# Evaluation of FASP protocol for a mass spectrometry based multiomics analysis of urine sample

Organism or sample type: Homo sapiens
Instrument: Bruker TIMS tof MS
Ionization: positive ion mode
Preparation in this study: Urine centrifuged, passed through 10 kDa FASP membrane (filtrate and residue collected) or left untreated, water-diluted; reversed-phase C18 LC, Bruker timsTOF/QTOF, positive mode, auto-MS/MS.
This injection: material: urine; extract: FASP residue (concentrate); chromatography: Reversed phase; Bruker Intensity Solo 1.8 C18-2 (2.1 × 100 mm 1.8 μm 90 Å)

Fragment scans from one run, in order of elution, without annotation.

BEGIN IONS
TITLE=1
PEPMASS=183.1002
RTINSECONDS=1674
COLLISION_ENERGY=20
45.230 100
125.541 100
145.434 100
END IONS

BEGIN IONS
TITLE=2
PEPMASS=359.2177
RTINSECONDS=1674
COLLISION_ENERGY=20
209.964 100
97.144 31
140.549 31
195.304 31
210.882 31
240.241 31
END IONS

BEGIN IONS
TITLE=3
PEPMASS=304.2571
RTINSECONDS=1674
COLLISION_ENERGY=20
288.057 100
209.938 66
209.158 62
105.027 15
164.072 15
END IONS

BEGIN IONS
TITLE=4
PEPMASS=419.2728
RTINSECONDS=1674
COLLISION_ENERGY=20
259.243 100
419.276 89
359.900 48
114.153 26
378.727 17
END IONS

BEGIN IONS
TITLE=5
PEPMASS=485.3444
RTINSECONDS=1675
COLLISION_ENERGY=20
45.033 100
112.049 30
282.988 23
315.180 22
217.894 20
286.834 16
359.211 13
133.083 10
42.937 6
209.997 6
328.882 6
351.776 6
END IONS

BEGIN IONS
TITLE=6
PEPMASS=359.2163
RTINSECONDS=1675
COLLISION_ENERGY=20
127.148 100
359.216 92
164.935 81
113.918 24
282.345 24
289.291 24
END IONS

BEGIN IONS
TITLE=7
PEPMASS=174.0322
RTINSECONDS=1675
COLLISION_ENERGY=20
44.990 100
55.934 38
53.541 13
171.359 12
END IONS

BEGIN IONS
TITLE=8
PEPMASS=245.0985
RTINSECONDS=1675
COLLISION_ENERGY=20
43.055 100
245.096 89
184.058 69
106.922 43
121.943 15
END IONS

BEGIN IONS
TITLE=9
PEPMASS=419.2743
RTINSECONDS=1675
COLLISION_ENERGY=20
419.274 100
314.907 67
82.943 59
41.973 14
138.836 14
257.193 14
END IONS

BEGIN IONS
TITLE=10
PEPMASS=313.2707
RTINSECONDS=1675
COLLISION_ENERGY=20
61.040 100
204.996 93
222.878 45
57.039 27
129.005 20
END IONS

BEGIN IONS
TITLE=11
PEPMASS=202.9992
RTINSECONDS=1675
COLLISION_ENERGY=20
56.942 100
63.652 21
105.675 21
181.275 21
END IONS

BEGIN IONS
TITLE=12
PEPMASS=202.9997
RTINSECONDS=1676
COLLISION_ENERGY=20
58.038 100
58.065 73
174.972 72
114.631 13
END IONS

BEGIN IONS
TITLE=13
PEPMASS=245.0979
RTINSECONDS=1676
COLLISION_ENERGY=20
43.041 100
71.086 98
202.095 94
41.039 86
124.869 59
166.975 59
245.098 59
END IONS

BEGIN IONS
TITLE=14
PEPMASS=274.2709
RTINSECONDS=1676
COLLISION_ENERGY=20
57.068 100
120.950 96
158.996 94
274.270 67
120.964 17
212.831 17
263.217 17
END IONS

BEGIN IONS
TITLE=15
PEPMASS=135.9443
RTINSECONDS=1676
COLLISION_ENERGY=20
70.474 100
END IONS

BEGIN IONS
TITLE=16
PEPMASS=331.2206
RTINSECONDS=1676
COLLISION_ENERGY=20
331.216 100
55.935 73
57.070 65
130.979 64
165.899 59
57.031 55
95.084 50
41.041 47
55.056 46
69.035 41
211.972 40
269.956 37
72.936 32
71.928 31
114.950 31
144.957 31
71.089 30
271.808 26
178.920 17
85.990 7
171.960 7
END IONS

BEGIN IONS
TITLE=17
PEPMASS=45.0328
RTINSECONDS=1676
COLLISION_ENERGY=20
44.374 100
END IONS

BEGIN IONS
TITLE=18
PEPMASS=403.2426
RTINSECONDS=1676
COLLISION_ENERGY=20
311.935 100
403.238 97
51.939 82
255.939 23
END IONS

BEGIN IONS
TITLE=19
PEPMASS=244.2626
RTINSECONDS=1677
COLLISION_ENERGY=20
244.265 100
57.070 89
125.021 64
139.944 64
58.064 50
END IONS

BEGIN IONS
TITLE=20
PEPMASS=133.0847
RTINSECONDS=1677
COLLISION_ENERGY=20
58.961 100
43.761 20
57.651 20
58.369 20
70.263 20
76.012 20
END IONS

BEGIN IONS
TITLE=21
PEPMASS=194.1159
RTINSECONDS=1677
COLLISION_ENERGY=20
55.934 100
78.023 15
88.292 15
96.311 15
113.640 15
174.604 15
END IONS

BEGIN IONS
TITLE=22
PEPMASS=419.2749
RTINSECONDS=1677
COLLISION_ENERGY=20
419.275 100
331.908 96
71.086 79
233.955 68
144.025 66
303.824 47
356.963 40
163.903 17
244.921 17
268.939 17
END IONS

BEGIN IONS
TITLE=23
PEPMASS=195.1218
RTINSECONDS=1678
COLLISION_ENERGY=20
45.035 100
43.400 96
67.992 12
END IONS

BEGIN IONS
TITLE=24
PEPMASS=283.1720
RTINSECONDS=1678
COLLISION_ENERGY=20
41.039 100
55.056 96
END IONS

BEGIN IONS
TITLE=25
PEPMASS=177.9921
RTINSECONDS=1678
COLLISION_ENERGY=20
78.995 100
167.023 77
88.186 21
END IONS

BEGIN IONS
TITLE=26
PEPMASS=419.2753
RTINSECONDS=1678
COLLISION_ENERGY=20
419.281 100
359.219 39
42.038 11
48.907 11
259.869 11
384.697 11
388.034 11
END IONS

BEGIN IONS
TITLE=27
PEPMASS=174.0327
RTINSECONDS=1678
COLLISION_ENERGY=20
67.055 100
55.935 80
40.970 69
117.286 16
122.168 16
END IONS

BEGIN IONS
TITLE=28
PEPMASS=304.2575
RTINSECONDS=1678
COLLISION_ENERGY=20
105.068 100
249.870 70
237.878 54
122.913 35
165.020 16
57.070 14
178.812 14
212.854 14
END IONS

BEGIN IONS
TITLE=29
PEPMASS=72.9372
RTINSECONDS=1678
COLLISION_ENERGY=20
41.649 100
54.532 100
57.773 100
END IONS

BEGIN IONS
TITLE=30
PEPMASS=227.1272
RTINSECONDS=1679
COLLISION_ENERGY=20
43.054 100
91.052 73
173.062 17
221.227 17
END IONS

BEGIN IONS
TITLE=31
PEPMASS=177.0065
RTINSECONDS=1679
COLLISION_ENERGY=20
176.942 100
341.592 100
389.130 100
464.744 100
465.422 100
850.849 100
1142.925 100
1190.092 100
1298.867 100
END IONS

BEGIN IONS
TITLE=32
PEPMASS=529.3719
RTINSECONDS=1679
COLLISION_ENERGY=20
425.764 100
133.084 97
403.235 81
315.179 27
219.952 24
334.972 24
382.825 24
422.766 24
437.473 24
453.777 24
END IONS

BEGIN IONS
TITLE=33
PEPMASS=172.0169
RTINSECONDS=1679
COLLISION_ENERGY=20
58.031 100
78.914 100
95.932 100
166.165 100
END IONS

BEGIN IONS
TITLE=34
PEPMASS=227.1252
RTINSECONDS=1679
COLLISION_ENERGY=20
138.964 100
91.054 68
161.066 68
130.935 17
212.996 17
END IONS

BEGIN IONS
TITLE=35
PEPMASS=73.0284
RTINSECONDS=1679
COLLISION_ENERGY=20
55.935 100
64.735 18
END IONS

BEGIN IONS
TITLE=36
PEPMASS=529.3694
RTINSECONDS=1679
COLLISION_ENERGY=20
247.204 100
359.204 97
412.878 91
209.117 85
408.911 64
409.179 55
105.038 27
392.467 27
401.751 27
422.750 27
462.436 27
END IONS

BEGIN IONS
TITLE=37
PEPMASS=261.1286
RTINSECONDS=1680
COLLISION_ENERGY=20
261.130 100
112.932 78
129.216 20
140.907 20
144.448 20
145.633 20
169.322 20
END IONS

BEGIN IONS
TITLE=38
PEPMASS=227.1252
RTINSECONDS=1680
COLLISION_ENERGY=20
57.080 100
61.029 100
98.895 100
195.695 100
END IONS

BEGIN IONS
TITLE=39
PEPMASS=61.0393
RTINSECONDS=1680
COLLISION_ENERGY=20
43.984 100
END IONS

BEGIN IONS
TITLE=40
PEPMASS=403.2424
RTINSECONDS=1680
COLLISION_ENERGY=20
213.026 100
403.244 91
133.979 86
366.326 52
151.076 46
110.068 18
274.077 16
END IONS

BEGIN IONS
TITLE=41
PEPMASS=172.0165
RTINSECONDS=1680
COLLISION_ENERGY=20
59.160 100
90.503 100
END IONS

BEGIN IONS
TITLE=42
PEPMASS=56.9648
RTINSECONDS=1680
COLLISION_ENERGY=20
55.934 100
END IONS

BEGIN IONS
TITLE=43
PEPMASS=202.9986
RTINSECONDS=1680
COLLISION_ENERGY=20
72.939 100
55.934 72
51.375 28
134.252 23
185.464 23
END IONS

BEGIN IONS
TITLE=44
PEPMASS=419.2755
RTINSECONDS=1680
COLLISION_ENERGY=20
419.275 100
127.037 16
132.684 4
155.414 4
299.827 4
END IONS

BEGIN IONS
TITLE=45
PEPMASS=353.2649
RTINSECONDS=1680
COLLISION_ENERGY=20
45.032 100
213.984 75
147.078 74
190.012 62
85.101 58
43.055 52
187.938 49
41.962 14
157.926 14
255.200 14
284.006 14
END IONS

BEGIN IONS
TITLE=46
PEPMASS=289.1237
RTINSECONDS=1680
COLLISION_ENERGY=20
56.967 100
229.073 61
132.901 59
289.126 58
140.011 56
165.987 53
END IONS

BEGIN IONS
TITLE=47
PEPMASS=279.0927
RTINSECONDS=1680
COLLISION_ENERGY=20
56.943 100
135.944 46
55.937 33
43.056 28
130.977 27
159.981 26
164.980 25
136.952 21
57.942 20
118.945 20
142.980 20
56.966 19
279.090 19
160.986 18
114.983 16
173.049 12
112.971 11
176.984 6
206.780 5
END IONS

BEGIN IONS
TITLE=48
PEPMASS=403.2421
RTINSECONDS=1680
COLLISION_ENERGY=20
403.242 100
283.265 73
321.834 52
46.949 17
END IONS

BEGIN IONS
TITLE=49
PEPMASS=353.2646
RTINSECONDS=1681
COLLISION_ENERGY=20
46.064 100
204.050 77
232.911 66
71.086 59
45.033 18
319.900 15
330.986 15
END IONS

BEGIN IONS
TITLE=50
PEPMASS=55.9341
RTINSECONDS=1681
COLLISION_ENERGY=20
55.933 100
END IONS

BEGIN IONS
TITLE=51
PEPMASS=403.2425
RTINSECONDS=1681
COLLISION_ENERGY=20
403.244 100
246.826 56
302.905 40
150.078 16
172.947 16
292.809 16
END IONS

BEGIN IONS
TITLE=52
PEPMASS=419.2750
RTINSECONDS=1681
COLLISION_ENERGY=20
62.982 100
376.950 64
186.887 61
419.277 59
301.212 54
362.157 15
END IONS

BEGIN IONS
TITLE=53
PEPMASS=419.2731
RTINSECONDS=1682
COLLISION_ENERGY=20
275.793 100
312.944 62
65.011 35
200.914 35
309.036 35
387.340 35
END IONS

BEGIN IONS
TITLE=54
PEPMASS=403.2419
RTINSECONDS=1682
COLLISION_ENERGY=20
403.245 100
174.982 50
117.053 25
123.898 25
160.045 25
187.966 25
276.116 25
276.314 25
325.955 25
END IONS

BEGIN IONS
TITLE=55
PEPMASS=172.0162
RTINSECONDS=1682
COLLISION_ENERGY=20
55.933 100
53.782 16
66.297 16
69.150 16
81.164 16
136.182 16
END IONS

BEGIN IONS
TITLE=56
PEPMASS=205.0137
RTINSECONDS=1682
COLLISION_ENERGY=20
55.055 100
84.960 80
159.907 17
END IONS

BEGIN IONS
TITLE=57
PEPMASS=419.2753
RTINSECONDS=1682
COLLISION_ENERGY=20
230.965 100
419.279 70
222.833 42
END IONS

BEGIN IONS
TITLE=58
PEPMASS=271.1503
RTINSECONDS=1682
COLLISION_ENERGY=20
55.935 100
121.065 95
44.052 93
138.961 39
148.842 22
END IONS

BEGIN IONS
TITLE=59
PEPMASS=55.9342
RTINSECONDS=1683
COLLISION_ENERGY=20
55.934 100
49.395 8
53.513 8
END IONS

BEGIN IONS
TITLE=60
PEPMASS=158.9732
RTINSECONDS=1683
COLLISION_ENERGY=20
56.943 100
55.934 23
51.884 6
90.632 6
END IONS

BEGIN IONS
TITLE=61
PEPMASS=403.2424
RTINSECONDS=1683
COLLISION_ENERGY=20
127.058 100
261.933 80
403.239 61
179.085 18
183.193 18
END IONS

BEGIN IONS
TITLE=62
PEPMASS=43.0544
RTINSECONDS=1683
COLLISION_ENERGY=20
41.979 100
END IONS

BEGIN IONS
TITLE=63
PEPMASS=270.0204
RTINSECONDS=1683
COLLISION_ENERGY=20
55.055 100
56.964 56
132.902 45
149.015 41
172.992 21
246.150 7
END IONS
